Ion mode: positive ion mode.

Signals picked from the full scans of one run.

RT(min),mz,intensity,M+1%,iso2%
17.43,338.331,6.6e1,-,-
17.43,575.516,5.8e1,-,-
17.43,627.545,5.1e1,-,-
17.43,657.586,4.9e1,-,-
17.43,482.449,3.6e1,-,-
17.43,777.536,2.8e1,57,-
17.43,745.730,2.7e1,-,-
17.44,579.541,7.6e1,-,-
17.44,614.549,7.5e1,-,-
17.44,661.631,6.0e1,-,-
17.44,326.331,4.4e1,-,-
17.44,496.470,4.2e1,-,-
17.44,732.707,3.3e1,-,-
17.44,726.663,3.2e1,-,-
17.44,519.458,3.0e1,-,-
17.44,557.567,1.7e1,-,-
17.45,704.687,6.7e1,-,-
17.45,338.335,6.6e1,35,-
17.45,802.783,4.8e1,-,-
17.45,697.603,3.2e1,-,-
17.45,509.468,2.9e1,-,-
17.45,750.747,2.8e1,-,-
17.45,870.751,2.5e1,-,-
17.45,637.625,8.2e1,-,-
17.45,694.676,5.8e1,-,-
17.45,716.669,5.3e1,-,-
17.45,760.748,3.5e1,-,-
17.45,605.878,3.4e1,-,-
17.45,129.986,3.4e1,-,-
17.45,541.547,2.9e1,-,-
17.45,684.194,2.1e1,-,-
17.46,542.544,4.8e1,-,-
17.46,669.584,4.4e1,-,-
17.46,683.603,3.5e1,-,-
17.47,572.497,5.7e1,-,-
17.47,520.472,5.2e1,-,-
17.47,696.625,4.5e1,-,-
17.47,401.926,2.6e1,-,-
17.47,341.256,1.7e1,-,-
17.48,591.540,7.1e1,-,-
17.48,534.489,7.0e1,-,-
17.48,656.591,6.6e1,-,-
17.48,498.892,6.2e1,-,-
17.48,689.657,4.5e1,-,-
17.48,766.705,2.7e1,-,-
17.48,743.704,2.6e1,-,-
17.48,747.730,1.9e1,-,-
17.48,796.744,1.7e1,-,-
17.49,600.523,6.0e1,-,-
17.49,730.682,5.7e1,-,-
17.49,838.816,4.8e1,-,-
17.49,629.564,4.7e1,-,-
17.49,585.492,4.2e1,-,-
17.49,733.704,2.9e1,-,-
17.49,513.503,2.5e1,-,-
17.49,447.895,2.5e1,-,-
17.49,502.418,1.7e1,-,-
17.49,503.418,1.7e1,-,-
17.49,407.326,1.6e1,-,-
17.49,441.289,1.6e1,-,-
17.50,690.659,8.2e1,61,-
17.50,654.595,7.3e1,-,-
17.50,537.504,5.4e1,-,-
17.50,559.478,4.0e1,-,-
17.50,494.456,3.5e1,-,-
17.50,533.472,3.3e1,-,-
17.50,663.450,3.1e1,-,-
17.50,673.869,3.1e1,-,-
17.50,438.399,1.4e1,-,-
17.50,362.919,8.3e1,-,-
17.50,548.508,8.2e1,-,-
17.50,619.577,7.8e1,-,-
17.50,704.675,6.9e1,-,-
17.50,510.483,6.6e1,-,-
17.50,700.650,6.4e1,-,-
17.50,663.634,6.0e1,-,-
17.50,731.714,2.2e1,-,-
17.51,661.617,7.7e1,-,-
17.51,642.567,7.3e1,-,-
17.51,702.666,7.2e1,-,-
17.51,686.642,6.9e1,-,-
17.51,563.507,6.8e1,-,-
17.51,680.679,5.3e1,-,-
17.51,685.624,4.5e1,-,-
17.51,734.759,4.2e1,-,-
17.51,569.569,4.0e1,-,-
17.51,482.454,3.4e1,-,-
17.51,528.532,3.2e1,-,-
17.51,923.788,2.1e1,-,-
17.51,583.472,2.1e1,-,-
17.52,686.628,7.6e1,68,-
17.52,545.468,4.5e1,-,-
17.52,406.321,4.1e1,-,-
17.52,511.486,4.1e1,-,-
17.52,559.467,4.0e1,-,-
17.52,518.453,3.5e1,-,-
17.52,537.895,3.2e1,-,-
17.52,1210.674,1.6e1,-,-
17.53,642.579,6.9e1,-,-
17.53,589.528,6.9e1,-,-
17.53,547.482,4.6e1,-,-
17.53,708.478,3.2e1,-,-
17.53,480.436,3.0e1,-,-
17.53,505.434,2.3e1,-,-
17.53,468.437,2.3e1,-,-
17.54,647.610,7.8e1,-,-
17.54,522.481,5.9e1,-,-
17.54,512.504,5.2e1,-,-
17.54,508.477,4.7e1,-,-
17.54,838.800,4.2e1,-,-
17.54,498.488,3.9e1,-,-
17.54,612.620,3.5e1,-,-
17.54,450.384,1.8e1,-,-
17.55,593.560,8.2e1,-,-
17.55,706.689,6.4e1,-,-
17.55,628.555,6.1e1,-,-
17.55,643.574,5.6e1,-,-
17.55,698.626,5.4e1,-,-
17.55,716.686,4.2e1,-,-
17.55,525.513,3.7e1,-,-
17.55,517.423,2.6e1,-,-
17.56,631.574,7.4e1,-,-
17.56,539.521,6.2e1,-,-
17.56,671.600,4.9e1,-,-
17.56,669.589,4.4e1,-,-
17.56,712.649,4.1e1,-,-
17.56,484.471,3.0e1,-,-
17.56,513.386,2.7e1,-,-
17.56,425.340,2.4e1,-,-
17.56,713.664,2.3e1,-,-
17.56,631.581,7.7e1,-,-
17.56,526.516,7.7e1,-,-
17.56,575.507,5.5e1,-,-
17.56,629.552,5.1e1,-,-
17.56,721.556,4.5e1,-,-
17.56,533.464,4.2e1,-,-
17.56,732.716,4.1e1,-,-
17.56,521.466,3.6e1,-,-
17.56,697.613,3.6e1,-,-
17.56,470.461,2.0e1,-,-
17.57,690.667,6.8e1,-,-
17.57,157.080,5.3e1,-,-
17.57,573.494,4.3e1,-,-
17.57,744.680,3.5e1,-,-
17.57,401.935,2.7e1,-,-
17.57,748.744,2.7e1,-,-
17.57,466.421,2.0e1,-,-
17.57,136.018,1.6e1,-,-
17.58,668.603,6.5e1,-,-
17.58,734.744,6.1e1,-,-
17.58,703.646,4.3e1,-,-
17.58,639.641,4.2e1,-,-
17.58,738.682,4.1e1,-,-
17.58,422.323,2.9e1,-,-
17.59,702.653,6.4e1,-,-
17.59,496.471,4.8e1,-,-
17.60,100.108,7.3e1,-,-
17.60,670.622,5.8e1,-,-
17.60,718.680,4.7e1,-,-
17.60,243.937,2.7e1,-,-
17.60,569.447,2.0e1,-,-
17.60,502.417,1.6e1,-,-
17.61,102.123,4.1e1,-,-
17.61,406.328,3.6e1,-,-
17.61,710.635,3.6e1,-,-
17.61,527.529,3.1e1,-,-
17.61,556.559,3.0e1,-,-
17.61,661.619,6.6e1,-,-
17.61,680.660,6.2e1,-,-
17.61,469.908,5.1e1,-,-
17.61,938.742,4.3e1,-,-
17.61,401.929,3.4e1,-,-
17.61,518.453,3.4e1,-,-
17.61,545.460,3.1e1,-,-
17.61,764.513,2.4e1,-,-
17.61,515.875,1.9e1,-,-
17.62,782.170,4.2e1,-,-
17.62,605.892,3.9e1,-,-
17.62,543.452,1.9e1,-,-
17.63,686.636,6.8e1,-,-
17.63,560.493,6.7e1,-,-
17.63,510.490,5.1e1,-,-
17.63,870.768,4.3e1,-,-
17.63,612.619,3.3e1,-,-
17.63,719.842,2.7e1,-,-
17.63,991.778,2.5e1,-,-
17.64,720.696,4.4e1,-,-
17.64,1246.732,4.2e1,-,-
17.64,599.520,4.0e1,-,-
17.65,694.496,3.7e1,-,-
17.65,754.688,3.0e1,-,-
17.65,1013.813,2.9e1,-,-
17.65,1142.721,2.8e1,-,-
17.65,242.923,2.1e1,-,-
17.66,1042.780,7.0e1,-,-
17.66,1110.751,6.8e1,-,-
17.66,702.662,6.6e1,-,-
17.66,413.254,5.2e1,-,-
17.66,802.768,5.2e1,45,-
17.66,1178.753,5.1e1,-,-
